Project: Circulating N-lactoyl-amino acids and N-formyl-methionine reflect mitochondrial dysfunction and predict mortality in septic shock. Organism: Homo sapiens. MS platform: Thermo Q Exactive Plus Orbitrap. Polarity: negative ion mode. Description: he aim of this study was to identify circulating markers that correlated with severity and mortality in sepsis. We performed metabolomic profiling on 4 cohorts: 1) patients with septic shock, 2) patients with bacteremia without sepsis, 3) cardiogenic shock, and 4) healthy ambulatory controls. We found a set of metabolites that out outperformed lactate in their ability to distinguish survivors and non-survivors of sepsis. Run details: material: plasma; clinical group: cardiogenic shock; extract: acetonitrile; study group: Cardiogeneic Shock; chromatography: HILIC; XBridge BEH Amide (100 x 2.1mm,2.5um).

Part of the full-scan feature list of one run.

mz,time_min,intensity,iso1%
238.994,5.73,1.6e6,-
119.017,5.73,1.0e6,-
155.002,5.73,1.0e6,-
158.035,5.75,9.9e6,-
156.028,5.75,9.4e6,5
320.997,5.75,5.5e6,-
200.054,5.75,4.7e6,6
170.044,5.75,1.2e6,-
209.055,5.75,9.8e5,-
173.053,5.75,8.7e5,-
403.000,5.77,5.3e6,11
74.025,5.77,3.4e6,6
485.003,5.77,3.4e6,16
322.041,5.77,2.7e6,-
567.006,5.77,2.5e6,-
404.044,5.77,2.3e6,-
320.034,5.77,2.2e6,-
402.037,5.77,1.8e6,-
240.038,5.77,1.5e6,-
238.031,5.77,1.5e6,-
486.047,5.77,1.4e6,-
649.010,5.77,1.4e6,17
484.040,5.77,1.3e6,-
731.013,5.77,8.9e5,-
568.050,5.77,8.5e5,-
116.973,5.79,1.5e6,-
141.008,5.79,1.2e6,-
141.011,5.81,5.7e6,-
141.072,5.81,3.4e6,5
141.009,5.81,2.1e6,-
715.039,5.83,8.2e6,25
127.001,5.83,5.3e6,7
140.961,5.83,3.3e6,-
797.042,5.83,3.0e6,27
471.034,5.83,2.0e6,-
879.045,5.83,1.2e6,33
305.005,5.83,1.1e6,-
985.009,5.83,9.4e5,-
224.024,5.85,7.9e6,21
634.039,5.85,3.1e6,28
373.011,5.85,1.6e6,-
903.006,5.85,1.5e6,26
370.011,5.85,1.3e6,-
305.042,5.85,1.1e6,-
341.109,5.85,1.0e6,-
305.009,5.85,8.8e5,-
82.003,5.85,8.7e5,-
780.000,5.85,8.4e5,-
124.002,5.87,2.3e7,4
291.008,5.87,1.8e6,-
141.022,5.89,3.6e6,-
961.048,5.89,8.6e5,-
145.062,5.90,2.3e7,5
227.065,5.90,2.0e7,7
309.068,5.90,6.1e6,11
391.072,5.90,5.6e6,11
473.074,5.90,3.6e6,15
555.077,5.90,2.3e6,16
154.062,5.90,1.7e6,13
167.044,5.90,1.5e6,-
637.081,5.90,1.5e6,21
127.051,5.90,1.2e6,-
141.037,5.90,1.1e6,-
249.047,5.90,1.0e6,-
140.962,5.92,3.6e6,5
719.084,5.92,8.3e5,-
236.065,5.94,2.1e6,12
288.008,5.94,1.7e6,-
206.005,5.94,1.5e6,-
154.062,5.96,4.1e6,6
186.038,5.98,3.6e6,8
353.055,5.98,1.3e6,-
189.049,6.00,6.3e6,-
107.046,6.00,3.8e6,-
104.036,6.00,2.2e6,-
131.046,6.00,1.8e6,-
239.078,6.00,1.6e6,-
179.056,6.00,1.2e6,-
271.052,6.00,1.1e6,-
435.058,6.00,1.1e6,-
213.050,6.02,1.7e6,9
82.003,6.02,8.8e5,-
215.068,6.06,2.1e6,-
237.049,6.06,1.2e6,-
146.046,6.08,4.0e6,-
256.092,6.10,2.4e6,-
250.031,6.10,1.7e6,-
168.028,6.10,1.6e6,-
250.081,6.10,1.4e6,-
168.078,6.10,1.2e6,-
174.088,6.12,2.0e6,-
131.083,6.12,1.6e6,-
338.095,6.12,1.0e6,-
141.023,6.17,5.5e6,4
762.961,6.19,1.0e6,16
455.014,6.19,8.8e5,-
142.996,6.19,8.7e5,-
797.042,6.21,2.9e6,24
709.979,6.21,1.3e6,-
586.974,6.21,9.1e5,-
